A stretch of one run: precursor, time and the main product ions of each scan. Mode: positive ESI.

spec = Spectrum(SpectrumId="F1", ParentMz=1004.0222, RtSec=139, m_z=[83.022, 84.960, 115.038, 209.086, 246.865, 377.888, 454.786, 588.618, 628.910, 647.868, 657.969, 776.141, 903.022, 903.068, 910.465, 943.987, 944.989, 1001.978], h=[32, 19, 10, 15, 12, 14, 11, 10, 12, 20, 12, 17, 22, 10, 10, 100, 29, 16])

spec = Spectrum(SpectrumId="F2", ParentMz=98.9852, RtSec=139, m_z=[80.975, 98.985], h=[10, 100])

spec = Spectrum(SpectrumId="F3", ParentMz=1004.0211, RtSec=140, m_z=[84.080, 88.077, 592.743, 613.818, 644.030, 648.912, 684.663, 700.587, 744.831, 749.702, 755.617, 795.201, 801.225, 842.829, 916.588, 943.984, 945.004, 1001.949], h=[16, 9, 7, 6, 8, 7, 8, 7, 6, 7, 7, 9, 12, 8, 7, 100, 15, 6])

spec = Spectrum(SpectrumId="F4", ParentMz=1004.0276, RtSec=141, m_z=[83.020, 84.084, 88.081, 328.876, 332.999, 377.794, 413.944, 469.969, 474.271, 502.676, 604.728, 681.644, 700.801, 714.075, 719.427, 943.983, 945.020, 946.277], h=[20, 18, 23, 11, 11, 13, 13, 12, 10, 13, 16, 10, 12, 11, 16, 100, 18, 15])

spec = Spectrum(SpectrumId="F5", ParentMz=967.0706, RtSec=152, m_z=[212.921, 269.836, 431.808, 456.849, 473.939, 477.731, 533.033, 574.282, 636.216, 644.009, 741.727, 746.706, 756.500, 789.966, 799.849, 921.838, 922.007, 923.002], h=[9, 7, 6, 8, 7, 10, 7, 8, 7, 13, 6, 13, 15, 6, 7, 7, 100, 19])

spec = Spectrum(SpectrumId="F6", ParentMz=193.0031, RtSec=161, m_z=[84.961, 86.096, 87.045, 101.976, 102.971, 107.053, 128.945, 128.985, 130.963, 135.047, 146.996, 153.956, 163.984, 165.011, 166.987, 174.997, 183.017, 193.003], h=[31, 15, 12, 12, 22, 15, 14, 72, 10, 20, 26, 12, 22, 13, 11, 40, 38, 100])

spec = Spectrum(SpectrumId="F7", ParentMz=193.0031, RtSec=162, m_z=[84.964, 87.008, 100.986, 123.974, 128.069, 128.986, 130.011, 135.045, 143.998, 146.995, 148.991, 149.953, 151.957, 165.011, 166.015, 173.005, 175.000, 193.002], h=[45, 12, 21, 17, 13, 16, 14, 34, 16, 14, 12, 16, 13, 25, 13, 15, 16, 100])

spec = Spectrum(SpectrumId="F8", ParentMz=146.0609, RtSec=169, m_z=[85.031, 104.010, 116.055, 117.059, 118.067, 119.068, 128.990, 129.052, 144.082, 146.061], h=[3, 2, 2, 5, 54, 3, 2, 2, 2, 100])

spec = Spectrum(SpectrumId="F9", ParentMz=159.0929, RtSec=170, m_z=[83.052, 89.941, 97.969, 116.058, 117.058, 117.938, 125.003, 127.007, 128.950, 130.066, 130.967, 132.080, 133.086, 141.091, 142.013, 142.064, 146.962, 159.092], h=[4, 3, 4, 5, 3, 3, 7, 3, 3, 8, 3, 36, 5, 3, 3, 6, 3, 100])

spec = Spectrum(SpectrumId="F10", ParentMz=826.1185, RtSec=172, m_z=[146.060, 188.071, 205.097, 206.101, 269.939, 290.930, 622.029, 623.042], h=[6, 48, 34, 11, 4, 3, 100, 14])

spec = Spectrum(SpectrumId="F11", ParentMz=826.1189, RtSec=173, m_z=[144.084, 146.061, 188.071, 189.076, 190.974, 205.097, 206.097, 227.082, 269.937, 349.968, 393.964, 413.975, 455.967, 477.993, 540.012, 621.953, 622.027, 623.033], h=[3, 6, 46, 6, 3, 46, 6, 4, 4, 4, 5, 6, 4, 4, 8, 3, 100, 11])

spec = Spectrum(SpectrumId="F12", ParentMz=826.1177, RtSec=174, m_z=[118.065, 144.080, 146.058, 188.071, 189.080, 205.098, 206.100, 229.923, 245.938, 246.921, 248.918, 290.927, 331.960, 351.971, 622.029, 623.032, 624.029], h=[3, 5, 11, 29, 3, 39, 4, 3, 4, 3, 5, 4, 5, 3, 100, 15, 4])

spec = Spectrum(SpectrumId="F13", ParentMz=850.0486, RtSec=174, m_z=[189.127, 205.095, 207.109, 212.919, 227.948, 299.926, 323.989, 359.032, 360.005, 514.110, 535.609, 583.040, 676.013, 676.982, 752.940, 808.003, 808.997, 850.043], h=[8, 18, 8, 9, 12, 9, 10, 13, 10, 9, 10, 11, 15, 9, 9, 100, 11, 32])

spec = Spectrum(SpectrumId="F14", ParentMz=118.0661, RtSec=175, m_z=[82.014, 85.951, 86.945, 91.056, 97.992, 118.066], h=[1, 1, 1, 2, 1, 100])

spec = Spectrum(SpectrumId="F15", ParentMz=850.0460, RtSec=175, m_z=[145.015, 188.076, 205.096, 210.925, 250.919, 320.915, 359.031, 398.964, 431.942, 432.937, 466.093, 466.552, 565.042, 674.040, 675.979, 807.996, 808.994, 850.057], h=[11, 8, 15, 9, 8, 8, 13, 9, 8, 14, 8, 9, 8, 9, 10, 100, 11, 17])

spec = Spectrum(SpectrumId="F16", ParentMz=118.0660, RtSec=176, m_z=[89.041, 90.047, 91.055, 103.998, 112.979, 118.066], h=[1, 2, 1, 1, 1, 100])

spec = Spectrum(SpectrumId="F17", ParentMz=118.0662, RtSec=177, m_z=[77.008, 91.055, 115.052, 118.066], h=[1, 4, 1, 100])

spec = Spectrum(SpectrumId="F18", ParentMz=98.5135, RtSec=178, m_z=[78.000, 96.009], h=[100, 93])

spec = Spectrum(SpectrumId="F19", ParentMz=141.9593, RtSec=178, m_z=[84.961, 89.943, 97.071, 97.972, 100.930, 113.059, 113.964, 115.056, 117.054, 118.062, 118.946, 119.019, 126.032, 131.958], h=[44, 61, 31, 97, 33, 33, 100, 94, 23, 36, 37, 61, 18, 36])

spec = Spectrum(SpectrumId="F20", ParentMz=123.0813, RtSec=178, m_z=[79.021, 88.022, 97.029, 104.010, 113.968, 123.082], h=[15, 23, 5, 9, 8, 100])

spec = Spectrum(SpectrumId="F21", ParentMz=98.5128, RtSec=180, m_z=[78.985, 80.974, 86.008, 87.006, 92.971, 95.012, 96.007], h=[29, 26, 33, 100, 10, 26, 61])

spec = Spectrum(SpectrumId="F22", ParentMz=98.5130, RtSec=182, m_z=[77.997, 80.017, 80.974, 90.947], h=[25, 73, 100, 56])

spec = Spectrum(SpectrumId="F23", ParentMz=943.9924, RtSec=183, m_z=[110.062, 151.086, 248.098, 286.910, 385.989, 420.784, 509.386, 517.848, 545.145, 681.984, 699.947, 721.893, 728.855, 764.892, 779.994, 795.173, 795.731, 943.989], h=[10, 12, 10, 10, 15, 9, 14, 13, 11, 10, 11, 14, 10, 10, 10, 11, 10, 100])

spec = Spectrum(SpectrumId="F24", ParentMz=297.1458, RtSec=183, m_z=[83.083, 124.078, 126.057, 138.059, 141.974, 181.160, 192.103, 193.107, 210.110, 222.088, 225.101, 255.130, 257.238, 260.087, 260.135, 275.260, 279.807, 297.145], h=[5, 5, 9, 7, 5, 5, 29, 9, 12, 5, 6, 5, 6, 5, 6, 5, 5, 100])

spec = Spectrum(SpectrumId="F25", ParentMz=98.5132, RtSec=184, m_z=[87.005, 92.003, 96.160, 98.514], h=[100, 39, 17, 37])

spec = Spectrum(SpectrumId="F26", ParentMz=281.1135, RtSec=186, m_z=[88.041, 97.101, 103.059, 106.078, 120.081, 121.089, 123.047, 136.074, 145.103, 149.064, 166.087, 198.914, 203.025, 204.114, 218.088, 221.144, 235.108, 281.110], h=[5, 5, 7, 5, 100, 9, 5, 6, 6, 6, 59, 7, 10, 5, 7, 5, 60, 54])

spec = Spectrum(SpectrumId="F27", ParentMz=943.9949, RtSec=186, m_z=[195.053, 247.940, 316.835, 324.898, 326.157, 335.094, 409.423, 409.943, 534.911, 551.854, 557.057, 583.661, 668.873, 729.820, 745.888, 757.949, 762.091, 943.992], h=[14, 17, 13, 16, 14, 15, 15, 21, 15, 16, 14, 14, 15, 14, 20, 15, 14, 100])

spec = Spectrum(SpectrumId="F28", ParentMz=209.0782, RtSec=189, m_z=[111.004, 113.060, 118.945, 132.045, 143.990, 148.110, 159.938, 162.105, 164.971, 168.944, 177.059, 187.053, 192.107, 194.972, 194.995, 198.101, 200.981, 209.081], h=[14, 16, 16, 14, 13, 13, 12, 13, 11, 13, 12, 14, 11, 12, 13, 15, 14, 100])

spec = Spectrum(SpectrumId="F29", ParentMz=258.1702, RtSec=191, m_z=[81.070, 86.095, 95.872, 123.116, 131.000, 132.105, 139.050, 156.044, 161.070, 191.026, 197.078, 212.117, 213.099, 239.102, 240.113, 241.116, 243.123, 258.171], h=[6, 10, 4, 21, 4, 5, 5, 4, 4, 4, 8, 11, 4, 6, 54, 19, 7, 100])

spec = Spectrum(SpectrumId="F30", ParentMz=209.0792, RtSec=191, m_z=[85.964, 111.122, 113.020, 126.127, 130.997, 143.953, 149.060, 155.013, 162.094, 168.020, 171.960, 185.124, 186.993, 191.056, 193.109, 203.064, 206.982, 209.079], h=[9, 9, 8, 9, 7, 10, 8, 8, 8, 9, 8, 9, 8, 9, 8, 7, 10, 100])

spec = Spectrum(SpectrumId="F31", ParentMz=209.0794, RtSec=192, m_z=[121.066, 122.068, 136.930, 144.002, 146.896, 149.065, 149.099, 151.039, 162.969, 166.007, 167.993, 170.931, 181.098, 185.030, 191.978, 197.081, 205.043, 209.080], h=[9, 7, 8, 13, 7, 11, 9, 9, 7, 12, 7, 6, 9, 9, 14, 11, 11, 100])

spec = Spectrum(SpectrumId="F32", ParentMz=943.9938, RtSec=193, m_z=[179.071, 226.916, 292.938, 363.093, 464.167, 583.847, 619.002, 627.743, 639.862, 670.722, 671.795, 696.888, 704.443, 727.151, 791.520, 804.077, 850.651, 943.992], h=[12, 11, 16, 14, 17, 16, 12, 12, 12, 12, 12, 14, 25, 14, 13, 13, 12, 100])

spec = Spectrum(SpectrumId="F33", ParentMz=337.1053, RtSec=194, m_z=[120.083, 155.072, 164.920, 165.104, 171.073, 177.004, 180.103, 181.084, 189.073, 219.002, 219.053, 232.106, 237.006, 238.013, 264.922, 291.143, 320.129, 337.104], h=[23, 19, 15, 12, 22, 12, 14, 19, 12, 13, 12, 13, 11, 15, 15, 12, 14, 100])

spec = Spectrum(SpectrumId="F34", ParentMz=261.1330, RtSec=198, m_z=[105.032, 130.071, 131.095, 132.106, 138.043, 173.132, 183.109, 189.102, 193.034, 197.126, 205.041, 212.030, 217.095, 240.078, 243.136, 245.068, 250.066, 261.132], h=[5, 9, 6, 14, 6, 5, 5, 9, 5, 9, 5, 7, 20, 6, 8, 5, 5, 100])

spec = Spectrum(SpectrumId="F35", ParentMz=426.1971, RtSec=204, m_z=[110.071, 131.003, 154.943, 156.075, 190.062, 213.123, 225.096, 249.104, 254.872, 265.143, 267.108, 269.161, 281.056, 295.106, 296.105, 313.107, 408.184, 426.200], h=[18, 7, 7, 27, 8, 7, 9, 8, 8, 7, 13, 10, 7, 24, 9, 8, 17, 100])

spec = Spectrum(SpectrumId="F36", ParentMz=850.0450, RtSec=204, m_z=[115.038, 136.057, 155.006, 167.946, 169.984, 173.994, 225.932, 227.923, 235.974, 245.938, 260.983, 319.945, 563.958, 565.800, 675.978, 716.875, 808.002, 809.013], h=[7, 7, 8, 9, 6, 7, 7, 6, 7, 33, 8, 8, 7, 10, 17, 7, 100, 23])

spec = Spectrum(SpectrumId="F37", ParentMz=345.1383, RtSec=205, m_z=[86.098, 87.046, 130.069, 148.020, 171.098, 172.998, 184.097, 201.129, 209.095, 210.102, 242.075, 243.084, 244.072, 292.985, 301.149, 302.156, 303.143, 324.162], h=[39, 18, 29, 22, 34, 21, 24, 23, 42, 20, 75, 23, 21, 23, 100, 25, 18, 18])

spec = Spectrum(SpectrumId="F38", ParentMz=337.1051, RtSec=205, m_z=[85.030, 152.143, 160.072, 176.115, 181.088, 191.047, 201.019, 203.968, 230.104, 234.907, 235.090, 263.012, 266.065, 277.870, 284.953, 289.069, 297.075, 337.103], h=[8, 8, 13, 9, 9, 10, 10, 9, 9, 9, 9, 12, 11, 9, 11, 9, 11, 100])

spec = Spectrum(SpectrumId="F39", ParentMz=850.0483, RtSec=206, m_z=[191.066, 195.107, 238.961, 247.945, 276.127, 299.921, 352.829, 391.944, 431.946, 523.954, 583.972, 586.948, 604.238, 624.963, 675.976, 808.000, 809.009, 850.056], h=[4, 4, 6, 4, 5, 7, 5, 5, 6, 7, 7, 5, 4, 4, 4, 100, 22, 12])

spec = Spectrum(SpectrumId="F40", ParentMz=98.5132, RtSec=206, m_z=[74.979, 77.999, 80.974, 87.004, 96.009], h=[24, 16, 20, 100, 67])

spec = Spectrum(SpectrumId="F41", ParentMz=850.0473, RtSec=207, m_z=[167.940, 184.940, 226.911, 232.919, 340.924, 341.966, 362.960, 367.131, 431.947, 583.974, 585.982, 607.362, 646.388, 675.976, 695.993, 714.979, 807.997, 808.995], h=[5, 4, 4, 4, 5, 4, 4, 5, 6, 7, 5, 4, 5, 8, 4, 4, 100, 14])

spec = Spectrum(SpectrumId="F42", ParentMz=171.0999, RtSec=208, m_z=[81.074, 84.959, 100.992, 108.915, 110.979, 124.088, 130.008, 131.933, 133.051, 134.012, 134.945, 147.992, 150.015, 153.053, 156.982, 160.038, 165.007, 171.099], h=[7, 17, 16, 8, 9, 8, 17, 8, 8, 5, 6, 9, 6, 6, 7, 7, 5, 100])

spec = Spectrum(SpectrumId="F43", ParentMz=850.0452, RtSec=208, m_z=[145.029, 164.960, 212.914, 215.961, 228.906, 232.917, 245.936, 246.922, 299.928, 326.849, 342.048, 391.940, 490.786, 563.954, 646.646, 807.995, 809.005, 850.039], h=[5, 4, 5, 6, 9, 4, 10, 7, 6, 6, 4, 11, 6, 5, 4, 100, 25, 11])

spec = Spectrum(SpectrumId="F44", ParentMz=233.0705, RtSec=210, m_z=[112.991, 114.065, 115.009, 116.011, 129.023, 130.985, 144.955, 147.037, 165.047, 166.044, 179.006, 185.012, 205.076, 209.036, 217.111, 223.086, 229.030, 233.070], h=[10, 7, 9, 10, 9, 8, 13, 16, 9, 11, 7, 9, 54, 8, 12, 34, 7, 100])

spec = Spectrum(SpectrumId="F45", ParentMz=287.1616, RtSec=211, m_z=[112.088, 120.082, 121.086, 131.051, 151.122, 157.108, 162.113, 166.087, 167.116, 176.111, 195.114, 196.115, 209.138, 210.169, 237.135, 254.162, 255.173, 278.159], h=[11, 100, 13, 6, 9, 10, 11, 51, 11, 7, 21, 8, 6, 9, 8, 42, 6, 9])

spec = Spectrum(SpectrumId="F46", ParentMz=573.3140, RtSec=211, m_z=[203.024, 210.152, 257.096, 303.153, 314.138, 329.189, 409.219, 417.205, 418.211, 420.921, 421.933, 426.245, 458.532, 479.897, 484.546, 555.300, 557.286, 573.312], h=[7, 9, 9, 8, 8, 7, 18, 17, 7, 8, 8, 11, 11, 8, 8, 8, 8, 100])

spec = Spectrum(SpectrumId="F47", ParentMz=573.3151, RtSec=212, m_z=[237.143, 245.082, 271.052, 322.169, 334.195, 338.110, 372.078, 377.409, 417.219, 426.253, 478.069, 479.522, 536.146, 554.542, 555.306, 556.278, 557.299, 573.309], h=[15, 15, 18, 18, 14, 16, 14, 19, 32, 17, 14, 16, 17, 21, 19, 17, 17, 100])

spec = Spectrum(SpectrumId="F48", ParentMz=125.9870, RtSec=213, m_z=[79.020, 84.939, 84.960, 93.021, 97.064, 98.947, 100.951, 102.970, 107.053, 109.065, 110.975, 112.983, 113.029, 115.033], h=[18, 9, 100, 14, 11, 10, 9, 12, 15, 8, 15, 13, 12, 13])

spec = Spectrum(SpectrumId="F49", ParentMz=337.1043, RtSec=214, m_z=[132.995, 146.061, 167.002, 174.879, 179.984, 194.847, 200.929, 213.029, 224.753, 233.998, 251.140, 254.038, 263.024, 264.077, 276.901, 298.078, 302.950, 335.154], h=[85, 77, 98, 88, 77, 73, 85, 90, 100, 83, 83, 88, 75, 90, 75, 75, 79, 79])

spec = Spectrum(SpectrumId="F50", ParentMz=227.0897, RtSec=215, m_z=[121.103, 122.093, 128.951, 136.930, 145.927, 146.966, 149.013, 157.996, 160.997, 163.943, 169.087, 182.083, 186.953, 197.061, 203.998, 204.964, 209.121, 227.091], h=[10, 13, 14, 10, 9, 14, 10, 9, 15, 33, 24, 9, 13, 10, 9, 12, 10, 100])

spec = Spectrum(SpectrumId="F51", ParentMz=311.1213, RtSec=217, m_z=[86.099, 126.066, 144.994, 146.125, 154.997, 167.070, 180.026, 187.836, 198.040, 201.859, 203.122, 215.109, 236.883, 250.034, 263.042, 273.070, 288.021, 311.120], h=[13, 12, 17, 12, 14, 16, 12, 13, 23, 12, 12, 12, 14, 16, 13, 13, 13, 100])

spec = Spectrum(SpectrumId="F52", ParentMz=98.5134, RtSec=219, m_z=[78.000, 90.950, 95.013, 96.009], h=[93, 67, 100, 95])

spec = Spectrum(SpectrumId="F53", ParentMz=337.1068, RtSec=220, m_z=[100.994, 105.069, 131.034, 184.006, 189.042, 189.072, 195.096, 200.858, 221.070, 224.923, 228.004, 268.040, 277.032, 279.061, 299.093, 304.087, 314.956, 337.107], h=[10, 9, 11, 8, 13, 10, 8, 8, 8, 8, 9, 8, 8, 10, 22, 12, 9, 100])

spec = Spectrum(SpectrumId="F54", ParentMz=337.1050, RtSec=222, m_z=[120.012, 139.004, 143.974, 165.101, 192.910, 193.001, 196.942, 252.911, 255.920, 258.861, 270.997, 294.025, 299.018, 304.011, 306.999, 309.685, 335.148, 337.102], h=[12, 12, 14, 11, 11, 11, 15, 11, 13, 11, 11, 11, 11, 17, 15, 21, 11, 100])

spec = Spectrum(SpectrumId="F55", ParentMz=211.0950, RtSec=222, m_z=[84.960, 97.993, 100.992, 122.064, 123.042, 125.986, 149.058, 151.070, 153.095, 155.071, 169.071, 170.979, 185.125, 188.060, 189.045, 193.083, 195.126, 211.096], h=[11, 10, 13, 8, 6, 13, 19, 6, 6, 6, 11, 9, 6, 12, 8, 7, 6, 100])

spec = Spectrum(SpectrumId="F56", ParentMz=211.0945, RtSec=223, m_z=[84.084, 84.960, 100.972, 123.041, 125.987, 143.003, 143.997, 145.080, 149.096, 151.073, 153.053, 153.089, 170.027, 178.065, 186.969, 193.101, 193.141, 211.094], h=[17, 15, 16, 27, 24, 16, 16, 19, 20, 20, 16, 20, 15, 16, 15, 17, 20, 100])

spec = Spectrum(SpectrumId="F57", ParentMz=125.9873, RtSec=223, m_z=[84.960, 84.982, 90.950, 99.083, 102.970, 108.015, 109.024, 110.975, 115.028], h=[100, 9, 5, 12, 16, 8, 9, 6, 10])

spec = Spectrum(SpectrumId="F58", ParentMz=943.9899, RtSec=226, m_z=[82.946, 197.100, 295.064, 376.878, 384.862, 400.773, 400.924, 417.008, 505.007, 533.691, 621.908, 730.401, 749.798, 777.201, 796.142, 812.409, 879.134, 943.990], h=[15, 24, 15, 13, 14, 16, 15, 15, 13, 16, 16, 16, 18, 16, 20, 17, 17, 100])

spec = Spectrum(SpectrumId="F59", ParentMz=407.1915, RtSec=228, m_z=[104.052, 109.064, 120.082, 151.104, 169.989, 190.094, 228.979, 236.104, 237.140, 274.886, 277.141, 290.091, 308.029, 349.144, 349.181, 352.817, 392.106, 407.189], h=[12, 15, 17, 14, 12, 14, 12, 12, 15, 13, 12, 13, 12, 14, 36, 13, 17, 100])

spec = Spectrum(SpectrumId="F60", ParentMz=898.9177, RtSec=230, m_z=[129.103, 159.078, 171.082, 175.124, 189.089, 209.089, 217.084, 226.118, 345.975, 445.245, 446.250, 478.984, 532.237, 561.505, 661.364, 724.850, 848.399, 898.918], h=[30, 22, 20, 15, 14, 14, 15, 26, 12, 13, 12, 14, 12, 15, 18, 12, 20, 100])

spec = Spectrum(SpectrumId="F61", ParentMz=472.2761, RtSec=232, m_z=[83.042, 84.045, 87.041, 89.062, 111.046, 128.097, 134.092, 205.046, 265.058, 305.152, 362.942, 393.228, 405.110, 425.154, 429.182, 455.250, 456.247, 457.259], h=[11, 10, 10, 24, 33, 12, 11, 12, 10, 18, 13, 11, 12, 12, 10, 100, 30, 15])

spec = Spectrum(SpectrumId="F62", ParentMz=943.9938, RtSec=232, m_z=[135.003, 145.052, 165.090, 192.878, 474.893, 532.953, 545.921, 569.127, 574.057, 579.193, 715.929, 723.772, 772.985, 817.195, 832.683, 856.347, 898.906, 943.993], h=[18, 19, 15, 17, 15, 15, 16, 14, 15, 22, 15, 15, 15, 15, 18, 17, 17, 100])

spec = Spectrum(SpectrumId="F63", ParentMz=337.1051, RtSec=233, m_z=[120.084, 165.093, 185.999, 187.033, 200.929, 205.068, 211.028, 225.138, 237.010, 239.155, 249.032, 251.006, 252.056, 295.948, 311.926, 318.049, 319.189, 337.107], h=[8, 10, 8, 12, 10, 12, 11, 9, 10, 15, 10, 8, 11, 11, 8, 12, 9, 100])

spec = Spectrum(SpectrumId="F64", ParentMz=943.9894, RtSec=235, m_z=[156.072, 162.935, 221.016, 250.952, 256.969, 294.824, 322.912, 353.948, 384.040, 399.132, 450.950, 482.946, 527.459, 584.903, 634.745, 727.758, 941.490, 943.998], h=[17, 19, 15, 20, 17, 21, 19, 16, 21, 16, 18, 17, 16, 21, 18, 15, 27, 100])

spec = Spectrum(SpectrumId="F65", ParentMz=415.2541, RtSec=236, m_z=[89.059, 117.096, 125.096, 133.086, 146.051, 169.113, 173.054, 177.114, 221.141, 253.105, 280.909, 283.166, 301.911, 305.993, 322.978, 332.206, 368.244, 415.250], h=[100, 15, 14, 54, 16, 14, 15, 70, 23, 15, 13, 13, 16, 16, 15, 13, 20, 97])

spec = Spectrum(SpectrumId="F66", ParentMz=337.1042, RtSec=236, m_z=[137.078, 140.999, 147.040, 167.087, 206.917, 220.946, 237.002, 240.028, 243.062, 249.017, 257.948, 263.004, 279.014, 281.104, 283.044, 308.071, 331.071, 337.105], h=[8, 11, 8, 8, 7, 7, 9, 8, 10, 10, 8, 13, 9, 10, 9, 9, 7, 100])

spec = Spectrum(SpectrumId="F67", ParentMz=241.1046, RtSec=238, m_z=[105.036, 120.089, 125.136, 132.945, 142.944, 162.019, 166.041, 168.059, 170.909, 173.018, 175.030, 181.087, 186.067, 189.128, 196.126, 219.011, 222.114, 241.103], h=[13, 14, 20, 12, 12, 16, 13, 24, 22, 17, 14, 13, 17, 11, 16, 15, 12, 100])

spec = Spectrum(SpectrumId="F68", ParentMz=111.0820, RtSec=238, m_z=[77.013, 77.998, 79.019, 82.999, 87.004, 87.050, 88.004, 96.010, 96.998, 101.014, 108.016, 111.080], h=[14, 17, 8, 14, 100, 4, 22, 72, 10, 7, 11, 66])

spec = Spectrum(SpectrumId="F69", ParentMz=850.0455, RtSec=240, m_z=[183.954, 228.906, 254.987, 307.109, 319.934, 440.970, 506.454, 510.764, 544.963, 564.969, 675.980, 678.484, 703.805, 799.722, 807.995, 809.010, 810.122, 850.055], h=[4, 4, 6, 4, 5, 4, 5, 4, 4, 8, 7, 4, 5, 4, 100, 12, 6, 23])

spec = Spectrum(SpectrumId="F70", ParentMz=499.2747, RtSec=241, m_z=[84.080, 129.055, 131.067, 133.086, 150.076, 177.103, 199.109, 217.136, 229.989, 233.994, 289.108, 335.001, 367.195, 368.952, 393.182, 403.918, 468.026, 499.271], h=[19, 18, 17, 29, 20, 26, 17, 20, 16, 24, 16, 19, 19, 19, 23, 21, 21, 100])

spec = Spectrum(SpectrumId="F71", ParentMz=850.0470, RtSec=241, m_z=[166.953, 167.934, 227.927, 319.936, 543.956, 547.089, 562.433, 563.959, 655.993, 675.989, 699.562, 726.441, 804.399, 807.999, 809.001, 809.052, 809.986, 850.056], h=[4, 5, 5, 6, 7, 5, 5, 6, 6, 5, 6, 5, 5, 100, 15, 4, 6, 18])

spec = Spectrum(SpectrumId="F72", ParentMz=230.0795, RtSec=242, m_z=[74.973, 84.962, 102.970, 111.084, 118.945, 124.088, 147.010, 148.971, 164.942, 170.078, 177.035, 197.034, 202.128, 209.110, 212.802, 213.088, 215.122, 230.076], h=[14, 13, 13, 15, 29, 12, 13, 14, 15, 13, 15, 19, 13, 14, 16, 13, 13, 100])

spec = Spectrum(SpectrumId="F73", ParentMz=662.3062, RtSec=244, m_z=[86.096, 102.054, 118.087, 120.086, 129.105, 175.104, 187.069, 226.113, 261.164, 271.134, 289.159, 361.944, 412.183, 505.233, 559.251, 604.256, 653.796, 662.312], h=[22, 20, 30, 22, 43, 37, 17, 21, 17, 19, 28, 20, 43, 50, 18, 17, 19, 100])

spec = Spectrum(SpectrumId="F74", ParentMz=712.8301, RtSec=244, m_z=[118.086, 129.104, 159.079, 175.102, 186.129, 203.100, 221.147, 226.120, 231.094, 232.136, 244.129, 249.112, 463.836, 505.224, 597.790, 655.294, 704.325, 712.829], h=[10, 21, 11, 18, 11, 13, 11, 18, 14, 13, 16, 16, 11, 25, 12, 13, 11, 100])

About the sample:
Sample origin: Mus musculus
Acquired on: maXis 4G
Preparation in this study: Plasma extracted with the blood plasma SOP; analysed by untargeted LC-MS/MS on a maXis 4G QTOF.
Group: germ-free mouse
Title: Nobel twin study blood plasma
Tags: blood, serum, twins, NAFLD, Cirrhosis
